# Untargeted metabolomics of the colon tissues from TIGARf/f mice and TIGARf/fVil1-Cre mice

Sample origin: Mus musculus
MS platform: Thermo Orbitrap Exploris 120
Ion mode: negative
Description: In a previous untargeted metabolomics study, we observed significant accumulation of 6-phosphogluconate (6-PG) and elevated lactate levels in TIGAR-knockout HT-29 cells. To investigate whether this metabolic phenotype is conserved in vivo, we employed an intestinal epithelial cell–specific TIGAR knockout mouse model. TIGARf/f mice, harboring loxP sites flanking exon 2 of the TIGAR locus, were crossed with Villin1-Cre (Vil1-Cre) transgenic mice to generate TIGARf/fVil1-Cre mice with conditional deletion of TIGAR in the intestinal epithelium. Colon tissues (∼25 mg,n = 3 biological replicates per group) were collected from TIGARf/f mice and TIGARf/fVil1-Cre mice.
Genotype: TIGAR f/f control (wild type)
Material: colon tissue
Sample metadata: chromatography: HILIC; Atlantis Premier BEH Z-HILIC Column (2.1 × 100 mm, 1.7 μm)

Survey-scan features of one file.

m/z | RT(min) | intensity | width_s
269.2486 | 0.38 | 4.8e6 | 3
388.2101 | 0.38 | 4.1e6 | 3
303.2330 | 0.39 | 6.5e8 | 3
297.1132 | 0.39 | 5.2e7 | 2
325.1843 | 0.39 | 2.4e7 | 3
265.1479 | 0.39 | 2.4e7 | 2
249.1496 | 0.39 | 4.1e6 | 4
771.4032 | 0.39 | 4.0e6 | 1
279.2329 | 0.39 | 5.2e8 | 4
202.0788 | 0.39 | 3.1e7 | 3
311.1687 | 0.39 | 1.9e7 | 3
203.0866 | 0.39 | 1.8e7 | 4
201.0710 | 0.39 | 7.5e6 | 3
257.2397 | 0.39 | 4.2e6 | 2
360.1082 | 0.39 | 3.9e6 | 2
241.0870 | 0.39 | 8.1e6 | 2
291.1966 | 0.39 | 3.6e6 | 3
309.2071 | 0.40 | 1.5e7 | 3
297.1530 | 0.40 | 9.2e6 | 4
605.3117 | 0.40 | 5.6e6 | 1
255.2329 | 0.40 | 2.8e8 | 4
253.2173 | 0.40 | 7.4e7 | 3
277.2173 | 0.40 | 3.1e7 | 3
301.2173 | 0.40 | 1.5e7 | 4
267.2329 | 0.40 | 7.9e6 | 3
410.2369 | 0.40 | 3.9e6 | 3
307.1915 | 0.41 | 1.5e8 | 2
289.1809 | 0.41 | 5.0e7 | 2
392.1685 | 0.41 | 9.2e6 | 2
241.2173 | 0.41 | 8.2e6 | 3
361.2354 | 0.41 | 8.0e6 | 5
245.1911 | 0.41 | 6.5e6 | 2
291.0366 | 0.41 | 5.5e6 | 2
337.2360 | 0.41 | 4.8e6 | 4
321.2435 | 0.41 | 4.4e6 | 3
251.2016 | 0.41 | 3.8e6 | 1
227.2016 | 0.42 | 2.1e7 | 3
305.1758 | 0.42 | 1.1e7 | 2
287.1652 | 0.42 | 4.3e6 | 2
299.2592 | 0.42 | 6.1e6 | 4
171.1391 | 0.42 | 5.5e6 | 2
319.2279 | 0.43 | 1.4e7 | 4
275.0054 | 0.43 | 7.4e6 | 1
225.1860 | 0.43 | 4.6e6 | 3
295.2278 | 0.44 | 9.9e6 | 3
269.2122 | 0.44 | 8.2e6 | 3
223.1704 | 0.44 | 5.6e6 | 2
313.1082 | 0.44 | 4.0e6 | 2
377.0695 | 0.44 | 7.0e7 | 2
453.3007 | 0.44 | 1.9e7 | 4
297.2435 | 0.44 | 1.2e7 | 4
199.1703 | 0.44 | 6.7e6 | 2
281.2123 | 0.45 | 5.0e6 | 2
185.1547 | 0.45 | 4.1e6 | 2
375.2899 | 0.46 | 2.6e7 | 4
279.1966 | 0.46 | 1.3e7 | 3
271.2279 | 0.46 | 1.0e7 | 4
249.1496 | 0.46 | 3.7e6 | 2
241.0731 | 0.47 | 1.0e7 | 2
291.0003 | 0.48 | 5.8e6 | 1
171.1391 | 0.48 | 4.8e6 | 2
321.0439 | 0.48 | 6.5e7 | 2
455.3163 | 0.48 | 6.4e7 | 4
337.0388 | 0.48 | 1.4e7 | 1
328.2130 | 0.48 | 7.4e6 | 3
214.1449 | 0.48 | 7.1e6 | 3
118.9926 | 0.48 | 5.7e6 | 1
131.0714 | 0.48 | 4.0e6 | 3
469.2957 | 0.48 | 4.0e6 | 4
293.1759 | 0.48 | 9.4e6 | 2
305.1759 | 0.48 | 9.2e6 | 2
313.2385 | 0.48 | 7.9e6 | 3
236.1054 | 0.48 | 4.8e6 | 2
329.1066 | 0.48 | 3.7e6 | 2
457.3320 | 0.50 | 2.7e7 | 3
311.2228 | 0.50 | 1.4e7 | 2
323.1864 | 0.50 | 6.1e6 | 4
414.2129 | 0.50 | 5.7e6 | 2
501.3219 | 0.50 | 3.9e6 | 2
508.3407 | 0.50 | 3.7e6 | 3
333.2072 | 0.50 | 4.1e7 | 2
582.3777 | 0.50 | 4.0e7 | 2
265.1445 | 0.50 | 2.4e7 | 1
153.0194 | 0.50 | 1.4e7 | 1
528.2730 | 0.50 | 1.0e7 | 3
269.1395 | 0.50 | 4.3e6 | 2
602.3463 | 0.50 | 3.4e6 | 2
351.2171 | 0.51 | 3.2e7 | 2
580.3621 | 0.51 | 2.3e7 | 2
157.1234 | 0.51 | 2.0e7 | 2
537.3310 | 0.51 | 1.0e7 | 2
554.3463 | 0.51 | 2.1e8 | 2
578.3463 | 0.51 | 2.0e7 | 2
187.0070 | 0.51 | 6.8e6 | 1
552.3306 | 0.51 | 4.2e6 | 2
480.3093 | 0.52 | 4.1e7 | 2
483.2726 | 0.52 | 2.6e7 | 2
389.2692 | 0.52 | 1.8e7 | 2
462.2987 | 0.52 | 1.7e7 | 2
471.3113 | 0.52 | 1.6e7 | 2
473.3270 | 0.52 | 1.1e7 | 3
507.2727 | 0.52 | 1.0e7 | 1
509.2884 | 0.52 | 8.9e6 | 2
524.2783 | 0.52 | 7.9e6 | 2
555.2728 | 0.52 | 6.4e6 | 2
531.2726 | 0.52 | 5.8e6 | 2
540.3303 | 0.52 | 4.7e6 | 2
230.0129 | 0.52 | 4.5e6 | 1
335.2228 | 0.52 | 3.7e6 | 4
285.2072 | 0.52 | 3.6e6 | 1
526.3150 | 0.52 | 3.4e6 | 2
391.2848 | 0.52 | 4.7e8 | 2
452.2779 | 0.52 | 4.0e7 | 1
478.2936 | 0.52 | 3.4e7 | 2
329.2334 | 0.52 | 2.9e7 | 2
436.2830 | 0.52 | 2.8e7 | 2
331.2491 | 0.52 | 2.7e7 | 2
500.2780 | 0.52 | 2.4e7 | 2
886.6176 | 0.52 | 2.1e7 | 1
315.1966 | 0.52 | 1.3e7 | 1
476.2780 | 0.52 | 1.2e7 | 1
327.2178 | 0.52 | 1.1e7 | 2
353.2327 | 0.52 | 1.1e7 | 2
209.1547 | 0.52 | 7.6e6 | 1
385.2227 | 0.52 | 7.5e6 | 1
293.0160 | 0.52 | 6.5e6 | 1
221.0819 | 0.52 | 5.6e6 | 1
233.1183 | 0.52 | 5.3e6 | 1
464.3144 | 0.52 | 5.2e6 | 2
253.1445 | 0.52 | 4.4e6 | 1
450.2623 | 0.52 | 3.9e6 | 2
254.0129 | 0.52 | 3.7e6 | 1
783.5780 | 0.53 | 3.2e7 | 1
369.2277 | 0.53 | 6.3e6 | 2
524.2988 | 0.53 | 5.6e6 | 1
427.2617 | 0.53 | 4.1e6 | 2
599.3203 | 0.53 | 4.0e6 | 2
242.1762 | 0.53 | 7.2e6 | 2
285.1261 | 0.53 | 4.8e6 | 2
172.9914 | 0.54 | 3.8e7 | 2
188.0387 | 0.54 | 1.6e7 | 2
353.0331 | 0.56 | 4.6e6 | 3
112.9856 | 0.57 | 3.5e6 | 1
109.0295 | 0.58 | 3.6e6 | 1
188.9863 | 0.60 | 1.9e8 | 2
109.0295 | 0.60 | 1.2e7 | 2
247.0282 | 0.68 | 6.4e6 | 5
111.0200 | 0.76 | 4.0e6 | 1
111.0200 | 0.80 | 4.4e7 | 1
111.0200 | 0.81 | 4.5e7 | 3
188.0023 | 0.83 | 1.1e7 | 2
149.0608 | 0.89 | 1.5e7 | 11
407.2799 | 0.95 | 6.5e6 | 32
183.0662 | 1.07 | 3.6e7 | 3
134.0473 | 1.09 | 6.3e6 | 1
134.0473 | 1.15 | 1.1e7 | 4
134.0472 | 1.18 | 1.0e7 | 2
147.0299 | 1.30 | 4.1e6 | 5
135.0312 | 1.32 | 1.2e7 | 1
111.0200 | 1.33 | 3.5e6 | 2
126.9051 | 1.33 | 7.9e6 | 2
111.0200 | 1.35 | 3.5e6 | 2
194.0129 | 1.36 | 3.7e6 | 5
279.0390 | 1.37 | 1.2e7 | 9
243.0622 | 1.37 | 5.0e7 | 8
200.0564 | 1.37 | 7.9e6 | 8
306.0580 | 1.37 | 6.5e6 | 8
135.0313 | 1.38 | 4.3e7 | 4
135.0313 | 1.42 | 5.0e7 | 4
293.0518 | 1.44 | 6.0e6 | 5
198.9043 | 1.57 | 1.7e7 | 3
146.9660 | 1.57 | 6.6e6 | 6
243.8993 | 1.58 | 5.1e7 | 3
244.8971 | 1.58 | 1.5e7 | 3
209.9490 | 1.58 | 1.1e7 | 3
325.0416 | 1.76 | 3.7e6 | 8
152.0295 | 1.76 | 3.6e6 | 5
180.0336 | 1.77 | 4.2e6 | 7
163.0183 | 1.80 | 1.5e7 | 6
136.0074 | 1.80 | 1.2e7 | 7
152.0295 | 1.84 | 4.0e6 | 3
108.0204 | 1.84 | 3.4e6 | 4
151.0261 | 1.86 | 6.9e7 | 10
87.0087 | 1.89 | 3.5e6 | 1
87.0087 | 1.93 | 4.9e6 | 6
267.0735 | 1.97 | 4.4e7 | 7
103.0401 | 2.10 | 3.4e6 | 1
103.0401 | 2.14 | 5.0e6 | 2
164.0717 | 2.15 | 1.7e7 | 7
130.0874 | 2.17 | 7.9e6 | 1
73.0295 | 2.21 | 4.0e6 | 3
130.0874 | 2.21 | 4.4e7 | 4
335.1156 | 2.25 | 2.9e7 | 2
334.1192 | 2.25 | 7.6e6 | 2
103.0401 | 2.25 | 6.1e6 | 2
130.0874 | 2.26 | 1.3e8 | 2
283.1639 | 2.26 | 1.2e7 | 3
294.1559 | 2.26 | 6.9e6 | 4
364.2811 | 2.26 | 1.0e7 | 3
130.0874 | 2.27 | 1.2e8 | 4
212.0904 | 2.28 | 6.7e6 | 2
163.0612 | 2.30 | 6.0e6 | 5
89.0244 | 2.30 | 4.4e6 | 5
275.0944 | 2.30 | 3.4e6 | 4
132.0125 | 2.33 | 1.2e7 | 1
132.0125 | 2.35 | 1.4e7 | 2
287.0142 | 2.35 | 3.5e6 | 2
166.0179 | 2.37 | 5.0e7 | 2
130.0874 | 2.39 | 1.0e7 | 1
130.0874 | 2.40 | 1.4e7 | 1
130.0874 | 2.44 | 1.9e7 | 2
130.0874 | 2.46 | 2.3e7 | 4
129.0194 | 2.48 | 4.0e6 | 1
203.0826 | 2.49 | 9.0e6 | 6
254.9816 | 2.49 | 9.7e6 | 4
129.0193 | 2.54 | 2.2e7 | 1
129.0194 | 2.57 | 2.6e7 | 4
191.0197 | 2.57 | 9.1e6 | 5
153.9981 | 2.58 | 3.5e6 | 1
141.0170 | 2.59 | 3.5e6 | 2
153.9981 | 2.60 | 5.2e6 | 1
153.0056 | 2.60 | 3.7e6 | 3
106.9809 | 2.61 | 3.7e6 | 2
152.0023 | 2.62 | 1.1e8 | 5
153.9981 | 2.62 | 5.0e6 | 2
222.0983 | 2.64 | 5.6e6 | 5
148.0438 | 2.65 | 6.2e6 | 5
229.1445 | 2.68 | 1.1e7 | 4
89.0244 | 2.68 | 1.1e7 | 1
89.0244 | 2.70 | 7.1e7 | 1
249.0787 | 2.70 | 4.3e6 | 2
89.0244 | 2.71 | 2.2e8 | 2
89.0244 | 2.72 | 3.3e8 | 1
89.0244 | 2.74 | 5.4e8 | 1
187.0419 | 2.74 | 2.0e8 | 6
186.0456 | 2.74 | 5.1e7 | 6
201.0381 | 2.74 | 1.5e7 | 3
103.0401 | 2.74 | 7.6e6 | 3
71.0139 | 2.74 | 3.4e6 | 5
89.0244 | 2.75 | 4.0e8 | 1
202.0788 | 2.75 | 4.5e6 | 5
221.0123 | 2.76 | 6.1e6 | 6
87.0088 | 2.76 | 4.0e6 | 3
89.0244 | 2.77 | 5.3e8 | 2
103.0401 | 2.77 | 9.3e6 | 4
218.1034 | 2.77 | 1.9e7 | 3
201.0380 | 2.77 | 1.5e7 | 2
88.0404 | 2.77 | 4.3e6 | 4
103.0402 | 2.77 | 7.2e6 | 2
201.0576 | 2.78 | 5.2e6 | 7
188.0453 | 2.79 | 7.1e6 | 2
89.0244 | 2.80 | 3.3e8 | 2
89.0244 | 2.86 | 7.2e7 | 2
201.0576 | 2.87 | 4.4e6 | 2
103.0401 | 2.88 | 6.9e6 | 1
73.0295 | 2.88 | 4.5e6 | 3
141.0170 | 2.88 | 3.4e6 | 2
103.0401 | 2.89 | 7.0e6 | 1
89.0244 | 2.89 | 4.9e7 | 1
89.0244 | 2.90 | 4.5e7 | 1
309.1127 | 2.90 | 3.7e6 | 2
141.0170 | 2.94 | 4.3e6 | 3
89.0244 | 2.96 | 2.6e7 | 1
116.0717 | 2.96 | 1.1e7 | 1
89.0244 | 2.97 | 2.5e7 | 2
116.0717 | 2.98 | 1.7e7 | 1
116.0717 | 3.00 | 2.4e7 | 1
89.0244 | 3.01 | 2.1e7 | 2
116.0717 | 3.02 | 2.9e7 | 3
139.9846 | 3.04 | 6.6e6 | 6
116.0717 | 3.05 | 3.0e7 | 4
206.0458 | 3.07 | 8.3e6 | 2
129.0194 | 3.07 | 7.8e6 | 1
162.0560 | 3.07 | 3.5e6 | 2
189.0404 | 3.08 | 3.5e7 | 2
89.0244 | 3.09 | 1.2e7 | 1
87.0451 | 3.09 | 1.2e7 | 1
89.0244 | 3.09 | 1.2e7 | 3
116.0718 | 3.10 | 6.7e6 | 2
114.0561 | 3.10 | 5.5e6 | 1
87.0451 | 3.11 | 1.3e7 | 1
114.0561 | 3.14 | 2.2e7 | 2
103.0401 | 3.14 | 6.0e6 | 3
114.0561 | 3.18 | 2.5e7 | 3
89.0244 | 3.18 | 1.2e7 | 3
141.0170 | 3.18 | 3.6e6 | 7
114.0561 | 3.20 | 2.5e7 | 3
165.0339 | 3.23 | 4.9e6 | 6
189.0404 | 3.24 | 1.4e7 | 3
141.0170 | 3.24 | 3.7e6 | 5
129.0194 | 3.24 | 3.6e6 | 4
134.8947 | 3.27 | 7.3e6 | 1
146.9660 | 3.27 | 3.5e6 | 21
92.9280 | 3.29 | 3.8e6 | 2
114.0561 | 3.29 | 3.4e6 | 3
285.0616 | 3.29 | 3.9e7 | 2
308.9376 | 3.29 | 4.6e6 | 2
180.0666 | 3.30 | 1.6e7 | 5
481.2077 | 3.30 | 7.7e6 | 2
113.0244 | 3.30 | 3.7e6 | 2
175.0248 | 3.30 | 3.4e6 | 3
254.0340 | 3.30 | 2.7e7 | 2
350.1087 | 3.30 | 8.7e6 | 3
217.0484 | 3.31 | 1.6e7 | 3
92.9280 | 3.31 | 9.7e6 | 1
226.9964 | 3.31 | 4.6e6 | 4
300.0395 | 3.31 | 3.6e6 | 4
87.0087 | 3.31 | 3.4e6 | 2
308.0776 | 3.31 | 1.3e7 | 2
285.0456 | 3.31 | 8.4e6 | 3
181.0719 | 3.31 | 6.9e6 | 3
467.1920 | 3.31 | 4.8e6 | 3
129.0194 | 3.31 | 4.6e6 | 7
134.8947 | 3.32 | 1.8e7 | 6
163.8403 | 3.32 | 1.6e7 | 2
165.8373 | 3.32 | 1.6e7 | 5
164.8396 | 3.32 | 1.1e7 | 5
136.8917 | 3.32 | 5.8e6 | 6
167.8344 | 3.32 | 5.3e6 | 4
92.9280 | 3.32 | 1.3e7 | 1
215.0328 | 3.32 | 9.8e6 | 4
94.9251 | 3.33 | 9.2e6 | 2
80.9652 | 3.33 | 1.4e7 | 4
276.9316 | 3.33 | 4.6e6 | 5
198.9543 | 3.33 | 4.2e6 | 8
92.9280 | 3.34 | 1.1e7 | 1
128.0353 | 3.35 | 2.1e7 | 2
89.0244 | 3.36 | 1.5e7 | 11
217.0830 | 3.37 | 7.9e6 | 3
80.9652 | 3.37 | 9.5e6 | 2
89.0244 | 3.39 | 2.0e7 | 3
89.0244 | 3.40 | 1.9e7 | 1
94.9251 | 3.41 | 5.3e6 | 1
89.0244 | 3.42 | 2.1e7 | 2
89.0244 | 3.43 | 2.1e7 | 2
128.0353 | 3.44 | 2.2e7 | 3
163.8403 | 3.44 | 8.3e6 | 2
94.9251 | 3.44 | 5.7e6 | 1
164.8396 | 3.44 | 6.3e6 | 4
146.0459 | 3.44 | 5.5e6 | 2
92.9280 | 3.45 | 8.7e6 | 3
217.0830 | 3.45 | 6.0e6 | 4
163.8403 | 3.46 | 7.2e6 | 3
89.0244 | 3.47 | 1.8e7 | 1
89.0244 | 3.47 | 1.7e7 | 1
132.8679 | 3.50 | 3.7e6 | 5
80.9652 | 3.51 | 9.1e6 | 4
164.8396 | 3.51 | 6.5e6 | 2
129.0194 | 3.52 | 3.4e6 | 1
167.8344 | 3.53 | 4.4e6 | 2
92.9280 | 3.54 | 9.0e6 | 3
94.9251 | 3.54 | 6.8e6 | 2
162.8425 | 3.54 | 1.4e7 | 3
164.8397 | 3.54 | 1.2e7 | 2
129.0194 | 3.54 | 5.9e6 | 1
166.8350 | 3.54 | 5.0e6 | 3
89.0244 | 3.55 | 2.1e7 | 3
163.8403 | 3.55 | 1.6e7 | 3
146.0459 | 3.55 | 1.4e7 | 2
275.0540 | 3.55 | 1.3e7 | 4
215.0328 | 3.55 | 8.6e6 | 2
239.0772 | 3.55 | 7.3e6 | 3
136.8917 | 3.55 | 6.1e6 | 5
167.8344 | 3.55 | 5.4e6 | 2
116.0354 | 3.55 | 5.3e6 | 3
221.0667 | 3.55 | 5.2e6 | 2
302.0552 | 3.55 | 4.7e6 | 2
74.0248 | 3.55 | 4.0e6 | 2
149.0456 | 3.55 | 3.7e6 | 3
194.9058 | 3.55 | 3.5e6 | 2
226.9964 | 3.55 | 5.5e6 | 2
187.0724 | 3.56 | 3.8e6 | 1
89.0244 | 3.58 | 1.7e7 | 3
141.0170 | 3.61 | 3.4e6 | 4
89.0244 | 3.63 | 1.3e7 | 1
111.0200 | 3.64 | 3.5e6 | 2
89.0244 | 3.65 | 1.4e7 | 8
141.0170 | 3.66 | 4.1e6 | 3
156.9908 | 3.70 | 3.7e7 | 1
141.0170 | 3.70 | 8.4e6 | 3
157.9943 | 3.72 | 3.9e6 | 2
745.8562 | 3.76 | 4.3e6 | 5
156.9908 | 3.76 | 1.8e8 | 3
648.8738 | 3.76 | 1.9e7 | 5
842.8296 | 3.76 | 1.4e7 | 4
548.8988 | 3.77 | 4.0e7 | 5
746.8510 | 3.77 | 1.2e7 | 5
450.9215 | 3.77 | 6.8e7 | 5
744.8529 | 3.77 | 2.4e7 | 5
940.8063 | 3.77 | 6.4e6 | 4
202.0788 | 3.77 | 4.2e6 | 5
352.9442 | 3.78 | 1.0e8 | 5
646.8758 | 3.78 | 4.3e7 | 5
254.9679 | 3.78 | 3.8e7 | 5
158.9889 | 3.78 | 1.4e7 | 5
157.9942 | 3.78 | 8.1e6 | 4
157.9942 | 3.80 | 5.3e6 | 3
141.0169 | 3.82 | 7.4e6 | 2
141.0170 | 3.88 | 8.7e6 | 5
167.0211 | 3.93 | 1.0e7 | 3
